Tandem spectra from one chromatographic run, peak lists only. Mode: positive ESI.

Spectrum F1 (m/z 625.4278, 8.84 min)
DOMINANT, > 50 %: m/z 622.031
MAJOR, 20–50 %: m/z 623.032
MINOR, 5–20 %: m/z 540.007
TRACE, ≤ 5 %: m/z 117.095, 477.995, 455.994, 393.971, 175.136, 99.086, 475.996

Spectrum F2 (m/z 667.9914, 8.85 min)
DOMINANT, > 50 %: m/z 664.428, 664.762
MAJOR, 20–50 %: m/z 389.256, 665.096
MINOR, 5–20 %: m/z 505.339, 665.434, 175.137, 157.127, 447.292, 117.095

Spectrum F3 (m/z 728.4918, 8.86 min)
DOMINANT, > 50 %: m/z 728.482
MINOR, 5–20 %: m/z 117.096
TRACE, ≤ 5 %: m/z 175.135, 108.090, 389.251, 99.086, 233.176, 389.219, 87.048, 115.078

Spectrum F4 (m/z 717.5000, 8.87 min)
DOMINANT, > 50 %: m/z 117.096, 447.264, 157.126, 563.346, 389.217
MAJOR, 20–50 %: m/z 117.058, 175.136, 679.426, 505.305, 621.386

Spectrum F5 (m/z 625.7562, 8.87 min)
DOMINANT, > 50 %: m/z 623.033, 622.029
MAJOR, 20–50 %: m/z 624.035, 117.094
MINOR, 5–20 %: m/z 447.293, 505.334, 87.047, 540.001, 115.079, 389.253

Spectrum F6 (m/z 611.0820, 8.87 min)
DOMINANT, > 50 %: m/z 609.337
MAJOR, 20–50 %: m/z 447.293, 117.096, 389.253, 608.726, 390.258, 331.212, 133.089, 115.081, 175.136

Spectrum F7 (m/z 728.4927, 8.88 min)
DOMINANT, > 50 %: m/z 117.095, 115.080, 175.137
MAJOR, 20–50 %: m/z 233.177, 505.331, 447.299, 108.090, 389.252, 157.124, 87.049

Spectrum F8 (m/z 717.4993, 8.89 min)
DOMINANT, > 50 %: m/z 117.096, 447.262, 175.138, 117.058, 679.423, 157.124, 563.343, 505.299
MAJOR, 20–50 %: m/z 389.217, 99.085

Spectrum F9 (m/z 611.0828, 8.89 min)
DOMINANT, > 50 %: m/z 609.350, 117.096
MAJOR, 20–50 %: m/z 389.250, 498.310, 313.204, 609.025, 89.064, 393.206, 188.105, 447.290

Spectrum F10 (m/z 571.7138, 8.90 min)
DOMINANT, > 50 %: m/z 117.096, 175.138, 87.050
MAJOR, 20–50 %: m/z 115.081, 89.065, 389.254, 447.294, 505.335

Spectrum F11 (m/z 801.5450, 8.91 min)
DOMINANT, > 50 %: m/z 175.138, 117.096, 108.091
MAJOR, 20–50 %: m/z 99.085, 157.126, 233.178, 115.079, 447.294, 137.111, 389.254

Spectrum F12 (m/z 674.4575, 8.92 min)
DOMINANT, > 50 %: m/z 670.958, 671.461
MAJOR, 20–50 %: m/z 672.407
MINOR, 5–20 %: m/z 672.737, 671.961, 671.204, 615.075, 175.135, 133.090, 117.095

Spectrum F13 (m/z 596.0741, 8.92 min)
DOMINANT, > 50 %: m/z 389.252, 117.097, 175.136, 447.288, 563.380, 89.066, 144.077
MAJOR, 20–50 %: m/z 233.176, 331.219, 505.329

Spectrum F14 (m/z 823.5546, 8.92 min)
DOMINANT, > 50 %: m/z 823.544
MINOR, 5–20 %: m/z 117.094, 175.137
TRACE, ≤ 5 %: m/z 233.176, 157.127, 115.079, 157.106, 767.181, 99.085, 108.091

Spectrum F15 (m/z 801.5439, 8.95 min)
DOMINANT, > 50 %: m/z 117.095, 175.136
MAJOR, 20–50 %: m/z 233.178, 447.293, 157.124, 115.081, 389.252, 87.049, 767.490, 99.084

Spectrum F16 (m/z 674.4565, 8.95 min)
DOMINANT, > 50 %: m/z 670.957, 671.454
MAJOR, 20–50 %: m/z 117.094, 115.080, 175.138, 672.739, 87.049, 157.126, 108.093, 672.408

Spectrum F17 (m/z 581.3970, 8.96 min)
DOMINANT, > 50 %: m/z 299.140
MAJOR, 20–50 %: m/z 117.095
MINOR, 5–20 %: m/z 99.085, 447.293, 389.253, 175.136, 286.136, 184.891, 115.079, 371.238

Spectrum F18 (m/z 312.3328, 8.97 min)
DOMINANT, > 50 %: m/z 312.329
MINOR, 5–20 %: m/z 88.081, 121.032, 150.059
TRACE, ≤ 5 %: m/z 214.075

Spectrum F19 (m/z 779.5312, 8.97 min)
DOMINANT, > 50 %: m/z 117.095, 175.136
MAJOR, 20–50 %: m/z 99.085, 115.079, 447.296, 776.507, 186.128, 233.177, 389.251, 505.334

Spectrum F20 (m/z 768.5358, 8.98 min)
DOMINANT, > 50 %: m/z 766.833, 175.136, 765.519
MAJOR, 20–50 %: m/z 117.096, 766.020, 99.085, 764.854, 765.190, 433.242, 549.325

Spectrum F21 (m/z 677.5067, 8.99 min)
DOMINANT, > 50 %: m/z 674.442, 674.110, 674.778
MAJOR, 20–50 %: m/z 675.112, 117.095
MINOR, 5–20 %: m/z 175.137, 108.091, 157.127, 99.085, 87.049

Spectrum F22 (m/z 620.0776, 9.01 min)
DOMINANT, > 50 %: m/z 540.003, 117.095
MAJOR, 20–50 %: m/z 175.137, 558.016, 157.126, 477.994, 87.050, 393.966, 115.079, 133.090

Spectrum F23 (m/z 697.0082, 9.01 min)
DOMINANT, > 50 %: m/z 175.137, 117.096, 389.251, 693.785, 447.296, 563.377
MAJOR, 20–50 %: m/z 313.202, 693.459, 233.178, 115.079

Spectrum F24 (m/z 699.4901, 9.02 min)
DOMINANT, > 50 %: m/z 699.480
TRACE, ≤ 5 %: m/z 389.253, 117.095, 175.137, 505.337, 563.378, 447.293, 696.219, 133.090, 621.415

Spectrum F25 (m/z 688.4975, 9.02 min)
DOMINANT, > 50 %: m/z 389.254, 447.294, 117.095, 505.334, 621.421, 563.379, 175.137
MAJOR, 20–50 %: m/z 679.466, 331.211, 506.341

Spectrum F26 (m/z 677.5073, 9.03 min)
DOMINANT, > 50 %: m/z 674.442, 117.095, 674.107, 674.777
MAJOR, 20–50 %: m/z 157.127, 108.091, 675.107, 175.136, 115.079, 99.085

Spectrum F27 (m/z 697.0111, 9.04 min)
DOMINANT, > 50 %: m/z 693.790, 693.454, 694.127, 117.095, 694.460
MAJOR, 20–50 %: m/z 175.137, 447.291, 389.253, 233.177, 505.338

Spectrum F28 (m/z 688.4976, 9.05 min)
DOMINANT, > 50 %: m/z 505.334, 117.095, 447.295, 389.253, 175.137, 563.379
MAJOR, 20–50 %: m/z 621.422, 679.460, 115.080, 331.214

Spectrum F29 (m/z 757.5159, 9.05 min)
DOMINANT, > 50 %: m/z 117.095, 175.136, 447.292, 505.334
MAJOR, 20–50 %: m/z 233.178, 467.313, 87.049, 621.412, 99.085, 737.484

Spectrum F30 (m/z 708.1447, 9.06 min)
DOMINANT, > 50 %: m/z 706.466
MAJOR, 20–50 %: m/z 117.095, 157.126, 184.076, 175.136, 133.089, 115.081, 648.768, 670.464, 649.436

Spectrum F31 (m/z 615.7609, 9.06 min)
DOMINANT, > 50 %: m/z 357.070, 355.072, 356.073, 117.095
MAJOR, 20–50 %: m/z 223.067, 285.012, 287.010, 361.027, 358.070, 133.091

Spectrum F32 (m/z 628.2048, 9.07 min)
DOMINANT, > 50 %: m/z 355.072, 223.067, 299.065
MAJOR, 20–50 %: m/z 285.012, 356.072, 359.030, 225.047, 371.105
MINOR, 5–20 %: m/z 357.071, 300.065

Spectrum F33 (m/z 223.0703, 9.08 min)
DOMINANT, > 50 %: m/z 209.015, 207.036
MAJOR, 20–50 %: m/z 191.004, 155.979, 210.013

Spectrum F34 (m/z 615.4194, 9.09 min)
DOMINANT, > 50 %: m/z 357.070, 356.075, 355.072, 223.066, 225.047
MAJOR, 20–50 %: m/z 285.015, 389.252, 299.062, 117.096, 286.012

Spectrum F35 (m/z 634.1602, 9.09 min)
DOMINANT, > 50 %: m/z 630.751, 634.153, 631.086
MAJOR, 20–50 %: m/z 631.422, 630.420, 357.068
MINOR, 5–20 %: m/z 358.071, 117.096, 175.138, 356.073

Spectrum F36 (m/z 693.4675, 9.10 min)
DOMINANT, > 50 %: m/z 117.096, 87.049, 175.135, 691.451, 639.410, 447.295, 99.085, 115.079, 691.102, 157.126

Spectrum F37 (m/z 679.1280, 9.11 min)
DOMINANT, > 50 %: m/z 117.094, 175.136
MAJOR, 20–50 %: m/z 89.065, 677.441, 87.049, 133.090, 115.080, 676.436, 157.126, 676.095

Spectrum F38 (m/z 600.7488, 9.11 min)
DOMINANT, > 50 %: m/z 117.096, 389.255, 87.048, 447.298, 563.377
MAJOR, 20–50 %: m/z 505.348, 133.091, 598.413, 313.202, 115.079

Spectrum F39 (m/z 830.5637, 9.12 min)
DOMINANT, > 50 %: m/z 117.095, 175.135, 827.904, 771.841, 827.576, 157.125
MAJOR, 20–50 %: m/z 828.233, 828.572, 771.508, 772.164

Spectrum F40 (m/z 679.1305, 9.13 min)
DOMINANT, > 50 %: m/z 175.138, 117.096, 115.079, 157.128
MAJOR, 20–50 %: m/z 233.178, 89.065, 87.049, 133.090, 677.424, 624.082

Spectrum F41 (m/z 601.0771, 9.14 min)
DOMINANT, > 50 %: m/z 175.135, 117.095, 87.049, 133.089, 447.298, 598.410, 331.211, 305.157, 389.253
MAJOR, 20–50 %: m/z 338.203

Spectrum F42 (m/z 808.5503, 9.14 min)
DOMINANT, > 50 %: m/z 808.538
MINOR, 5–20 %: m/z 117.096
TRACE, ≤ 5 %: m/z 756.832, 175.136, 115.081, 157.127, 233.176, 447.294, 137.110, 757.165

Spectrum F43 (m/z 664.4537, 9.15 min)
DOMINANT, > 50 %: m/z 117.095, 175.138, 99.085, 133.090
MAJOR, 20–50 %: m/z 661.439, 662.438, 661.745, 108.090, 89.064, 115.079

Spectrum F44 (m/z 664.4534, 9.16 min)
DOMINANT, > 50 %: m/z 117.096, 133.090, 175.136, 447.297, 389.256, 505.332, 99.085, 661.750, 661.438, 87.049

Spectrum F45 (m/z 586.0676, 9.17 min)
DOMINANT, > 50 %: m/z 301.156, 447.302, 299.141, 584.379
MAJOR, 20–50 %: m/z 117.096, 313.204, 177.120, 157.126, 175.137, 87.048

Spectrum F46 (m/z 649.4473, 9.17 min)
DOMINANT, > 50 %: m/z 117.096, 447.294, 89.064, 133.090, 157.127, 647.080, 115.080
MAJOR, 20–50 %: m/z 87.049, 647.420, 99.084

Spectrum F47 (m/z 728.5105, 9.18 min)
DOMINANT, > 50 %: m/z 728.500
TRACE, ≤ 5 %: m/z 447.294, 175.137, 505.337, 117.095, 563.377, 621.420, 233.177, 389.255, 679.463

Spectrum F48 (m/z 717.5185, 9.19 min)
DOMINANT, > 50 %: m/z 447.294, 389.255, 117.095, 505.335, 563.378, 175.137, 621.419
MAJOR, 20–50 %: m/z 679.464, 313.201, 331.212

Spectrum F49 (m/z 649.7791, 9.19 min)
DOMINANT, > 50 %: m/z 117.095, 175.136, 89.065, 87.050, 447.290, 115.078, 133.092, 233.180, 389.255
MAJOR, 20–50 %: m/z 647.410

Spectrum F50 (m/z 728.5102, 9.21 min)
DOMINANT, > 50 %: m/z 728.499
TRACE, ≤ 5 %: m/z 117.095, 447.293, 175.138, 389.253, 563.378, 505.338, 621.419, 679.456, 99.085

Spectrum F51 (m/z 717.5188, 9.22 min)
DOMINANT, > 50 %: m/z 389.252, 447.295, 505.335, 117.095, 175.136, 563.376, 621.420
MAJOR, 20–50 %: m/z 233.178, 331.213, 679.459

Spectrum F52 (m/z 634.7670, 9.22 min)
DOMINANT, > 50 %: m/z 632.156, 631.911, 117.094, 632.403, 175.136, 447.292, 633.149
MAJOR, 20–50 %: m/z 108.090, 89.065, 87.049

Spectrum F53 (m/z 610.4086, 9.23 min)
DOMINANT, > 50 %: m/z 117.095, 175.138, 389.249
MAJOR, 20–50 %: m/z 505.333, 87.049, 99.084, 590.726, 233.177, 133.089, 355.063

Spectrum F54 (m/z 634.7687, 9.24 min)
DOMINANT, > 50 %: m/z 632.407, 117.096, 632.162, 175.137, 87.049
MAJOR, 20–50 %: m/z 631.901, 99.085, 505.334, 632.661, 447.290

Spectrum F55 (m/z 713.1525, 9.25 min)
DOMINANT, > 50 %: m/z 447.297, 389.255, 505.333, 117.094, 175.137, 115.080, 563.378, 621.422
MAJOR, 20–50 %: m/z 99.085, 233.179

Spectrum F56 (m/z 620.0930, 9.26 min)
DOMINANT, > 50 %: m/z 117.095, 540.006
MAJOR, 20–50 %: m/z 455.990, 505.335, 175.136, 447.293, 389.253, 233.177, 157.125, 477.989

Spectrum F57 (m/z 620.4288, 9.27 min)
DOMINANT, > 50 %: m/z 540.008, 117.095, 389.252, 349.186
MAJOR, 20–50 %: m/z 157.127, 475.995, 581.356, 175.136, 115.080, 558.017

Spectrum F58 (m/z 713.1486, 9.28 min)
DOMINANT, > 50 %: m/z 175.137, 117.095, 505.334, 710.452, 389.251, 87.049, 115.078
MAJOR, 20–50 %: m/z 563.381, 387.236, 659.098

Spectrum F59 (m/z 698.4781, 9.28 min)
DOMINANT, > 50 %: m/z 696.466, 696.219, 695.968
MAJOR, 20–50 %: m/z 117.095, 696.720, 696.972, 695.724, 695.467, 133.090, 175.136

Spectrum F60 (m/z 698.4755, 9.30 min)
DOMINANT, > 50 %: m/z 696.217, 695.969, 696.471
MAJOR, 20–50 %: m/z 696.723, 695.446
MINOR, 5–20 %: m/z 695.725, 644.755, 117.095, 696.968, 87.048

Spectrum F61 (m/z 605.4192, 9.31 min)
DOMINANT, > 50 %: m/z 117.096, 389.254, 603.411, 87.048, 421.238, 175.134, 108.090, 447.293, 99.085, 233.179

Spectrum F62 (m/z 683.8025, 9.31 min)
DOMINANT, > 50 %: m/z 133.090, 175.135, 681.098, 681.437, 87.049, 447.296, 117.096, 389.251, 157.124, 115.079

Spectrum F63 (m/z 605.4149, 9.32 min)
DOMINANT, > 50 %: m/z 117.095, 175.137, 389.254, 363.203, 99.084, 447.293, 133.091
MAJOR, 20–50 %: m/z 505.333, 595.364, 313.203

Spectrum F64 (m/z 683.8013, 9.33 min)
DOMINANT, > 50 %: m/z 117.094, 99.085, 175.136, 681.435, 157.128, 680.446
MAJOR, 20–50 %: m/z 389.251, 133.089, 447.301, 449.274

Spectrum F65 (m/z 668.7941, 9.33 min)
DOMINANT, > 50 %: m/z 117.095, 133.089, 666.430, 115.080, 157.127, 89.065, 447.296, 175.135
MAJOR, 20–50 %: m/z 99.084, 407.190

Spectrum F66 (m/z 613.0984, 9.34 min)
DOMINANT, > 50 %: m/z 610.394, 117.095, 175.136, 610.065, 610.140, 447.296, 610.727, 389.252
MAJOR, 20–50 %: m/z 233.178, 87.049

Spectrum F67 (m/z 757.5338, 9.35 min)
DOMINANT, > 50 %: m/z 117.095, 175.137, 157.126
MAJOR, 20–50 %: m/z 233.178, 447.293, 698.459, 505.333, 621.419, 389.253, 87.049

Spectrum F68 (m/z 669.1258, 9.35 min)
DOMINANT, > 50 %: m/z 117.094, 133.090, 175.136, 666.418, 115.080, 233.179, 389.254, 89.065
MAJOR, 20–50 %: m/z 99.085, 166.132

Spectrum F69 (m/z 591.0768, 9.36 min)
DOMINANT, > 50 %: m/z 447.293, 117.095, 588.132, 389.253, 175.135, 588.381, 505.332
MAJOR, 20–50 %: m/z 377.214, 133.089, 448.294

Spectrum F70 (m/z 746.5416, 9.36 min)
DOMINANT, > 50 %: m/z 744.848, 447.294, 505.336, 389.253, 175.137, 117.095
MAJOR, 20–50 %: m/z 621.418, 563.378, 737.506, 679.458

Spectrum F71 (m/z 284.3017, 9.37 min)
DOMINANT, > 50 %: m/z 284.298
MINOR, 5–20 %: m/z 84.086, 266.286, 83.091
TRACE, ≤ 5 %: m/z 98.097

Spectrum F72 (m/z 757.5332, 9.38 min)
DOMINANT, > 50 %: m/z 117.095, 447.293, 175.136, 505.334, 389.252, 563.376, 621.419
MAJOR, 20–50 %: m/z 233.178, 186.128, 157.107

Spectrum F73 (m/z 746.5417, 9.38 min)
DOMINANT, > 50 %: m/z 744.845, 447.292, 505.336, 389.252, 563.377, 117.096, 621.417, 175.137, 679.461
MAJOR, 20–50 %: m/z 737.500

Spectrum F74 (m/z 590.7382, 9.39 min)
DOMINANT, > 50 %: m/z 117.095, 447.291, 389.251
MAJOR, 20–50 %: m/z 588.136, 103.044, 175.136, 588.393, 313.204, 587.881, 424.254

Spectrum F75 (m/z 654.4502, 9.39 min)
DOMINANT, > 50 %: m/z 117.096, 175.137, 233.178, 157.126, 447.284, 87.048, 115.079, 89.063, 99.085
MAJOR, 20–50 %: m/z 108.091

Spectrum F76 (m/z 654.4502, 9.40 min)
DOMINANT, > 50 %: m/z 117.096, 115.079, 175.137, 133.090
MAJOR, 20–50 %: m/z 157.125, 108.091, 393.213, 509.293, 87.049, 625.380

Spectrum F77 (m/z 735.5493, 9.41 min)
DOMINANT, > 50 %: m/z 732.485, 732.151, 732.819
MAJOR, 20–50 %: m/z 733.154
MINOR, 5–20 %: m/z 117.096, 733.487, 108.091, 175.136, 115.080, 87.048

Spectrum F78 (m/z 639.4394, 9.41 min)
DOMINANT, > 50 %: m/z 637.684, 637.936, 637.432
MAJOR, 20–50 %: m/z 117.095, 635.914, 157.125, 447.293, 133.089
MINOR, 5–20 %: m/z 175.137, 389.251

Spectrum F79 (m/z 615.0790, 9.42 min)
DOMINANT, > 50 %: m/z 117.096, 447.292
MAJOR, 20–50 %: m/z 389.251, 233.177, 175.135, 87.048, 563.387, 157.129, 505.342, 613.407

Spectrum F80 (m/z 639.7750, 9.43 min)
DOMINANT, > 50 %: m/z 637.682, 637.430, 637.932
MAJOR, 20–50 %: m/z 117.095, 638.177, 175.137, 133.090, 447.293, 115.079, 157.127

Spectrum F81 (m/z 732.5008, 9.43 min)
DOMINANT, > 50 %: m/z 117.095, 175.137, 729.000
MAJOR, 20–50 %: m/z 115.080, 108.090, 678.444, 157.127, 729.496, 87.049, 99.085

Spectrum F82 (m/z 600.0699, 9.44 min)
DOMINANT, > 50 %: m/z 117.096, 175.135, 447.295
MAJOR, 20–50 %: m/z 389.257, 419.233, 505.340, 445.274, 157.125, 99.087, 108.091

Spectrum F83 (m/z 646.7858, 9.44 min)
DOMINANT, > 50 %: m/z 644.086, 644.420, 447.296, 644.756, 505.333, 389.250
MAJOR, 20–50 %: m/z 117.094, 175.137, 87.049, 313.200

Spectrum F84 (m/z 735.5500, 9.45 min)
DOMINANT, > 50 %: m/z 732.485, 732.820, 732.150
MAJOR, 20–50 %: m/z 733.155
MINOR, 5–20 %: m/z 733.490, 117.095, 175.137
TRACE, ≤ 5 %: m/z 733.823, 115.080, 108.091

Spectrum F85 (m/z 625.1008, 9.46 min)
DOMINANT, > 50 %: m/z 622.030
MINOR, 5–20 %: m/z 623.032, 540.007, 117.095, 175.136, 157.125, 108.090, 447.297, 99.084, 87.048

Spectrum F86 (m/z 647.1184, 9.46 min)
DOMINANT, > 50 %: m/z 447.294, 644.084, 644.419, 117.095, 644.758, 175.139
MAJOR, 20–50 %: m/z 389.249, 133.090, 349.185, 505.331

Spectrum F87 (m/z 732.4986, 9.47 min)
DOMINANT, > 50 %: m/z 175.136, 117.095, 729.004, 729.491, 157.126
MAJOR, 20–50 %: m/z 115.079, 729.241, 108.092, 99.085, 678.110

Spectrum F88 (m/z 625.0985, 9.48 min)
DOMINANT, > 50 %: m/z 622.029
MINOR, 5–20 %: m/z 623.036, 540.007, 117.096, 87.049, 175.136, 505.337, 115.078, 108.090, 447.294

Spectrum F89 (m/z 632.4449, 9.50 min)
DOMINANT, > 50 %: m/z 629.745, 117.095, 447.294, 629.413, 505.334, 389.254, 630.082, 621.418
MAJOR, 20–50 %: m/z 454.285, 175.138

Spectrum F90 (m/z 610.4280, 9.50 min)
DOMINANT, > 50 %: m/z 108.090, 117.095, 87.049, 175.136, 133.091, 447.292, 233.178, 505.336, 435.255, 563.373

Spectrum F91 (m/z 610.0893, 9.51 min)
DOMINANT, > 50 %: m/z 117.095, 447.293, 175.135
MAJOR, 20–50 %: m/z 505.336, 233.178, 108.090, 389.255, 87.048, 115.079, 157.127

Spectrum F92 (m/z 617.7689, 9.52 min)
DOMINANT, > 50 %: m/z 614.733, 117.095, 615.069, 389.251, 175.135, 447.293, 615.407, 505.339
MAJOR, 20–50 %: m/z 313.205, 615.734

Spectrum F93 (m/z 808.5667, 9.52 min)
DOMINANT, > 50 %: m/z 117.096, 175.136, 233.175, 447.293
MAJOR, 20–50 %: m/z 186.127, 805.525, 389.250, 433.277, 87.049, 157.123

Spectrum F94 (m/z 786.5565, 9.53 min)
DOMINANT, > 50 %: m/z 117.096, 447.295, 505.337, 175.136, 233.177, 563.382, 732.489, 621.419, 157.128
MAJOR, 20–50 %: m/z 115.080

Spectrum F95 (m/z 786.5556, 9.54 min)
DOMINANT, > 50 %: m/z 117.095, 505.336, 175.136, 563.373, 447.293, 389.252, 679.460, 99.085, 621.419
MAJOR, 20–50 %: m/z 186.127

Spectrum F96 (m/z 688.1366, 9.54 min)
DOMINANT, > 50 %: m/z 685.212, 684.965, 685.458, 685.715
MAJOR, 20–50 %: m/z 117.096, 685.964
MINOR, 5–20 %: m/z 355.069, 447.293, 175.137, 115.079

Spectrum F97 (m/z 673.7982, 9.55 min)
DOMINANT, > 50 %: m/z 672.185, 117.095, 671.936, 175.136, 133.090
MAJOR, 20–50 %: m/z 115.079, 157.125, 233.177, 671.085, 671.421

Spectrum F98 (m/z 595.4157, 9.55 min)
DOMINANT, > 50 %: m/z 117.095, 175.136, 391.230, 447.294, 505.337, 389.250, 87.047, 108.091, 157.124, 99.086

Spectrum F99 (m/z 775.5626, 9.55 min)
DOMINANT, > 50 %: m/z 447.295, 505.336, 117.095, 389.252, 563.378, 621.417, 679.460, 175.136, 233.178
MAJOR, 20–50 %: m/z 737.503

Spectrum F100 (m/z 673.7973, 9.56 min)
DOMINANT, > 50 %: m/z 672.186, 671.936, 117.095, 175.136, 87.049, 447.289, 99.085, 133.089, 505.338
MAJOR, 20–50 %: m/z 157.126

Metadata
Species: Mus musculus
MS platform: impact
Method: LC-MS C18 positive ESI, maXis Impact
Material: feces
Time: day 17 post-infection
Treatment: Trypanosoma cruzi infection (CL+Luc)
Health: Chagas disease (infected)
Extract: 50% methanol
Latitude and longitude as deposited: 32.84 N, 117.26 W
Infection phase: post
Accession: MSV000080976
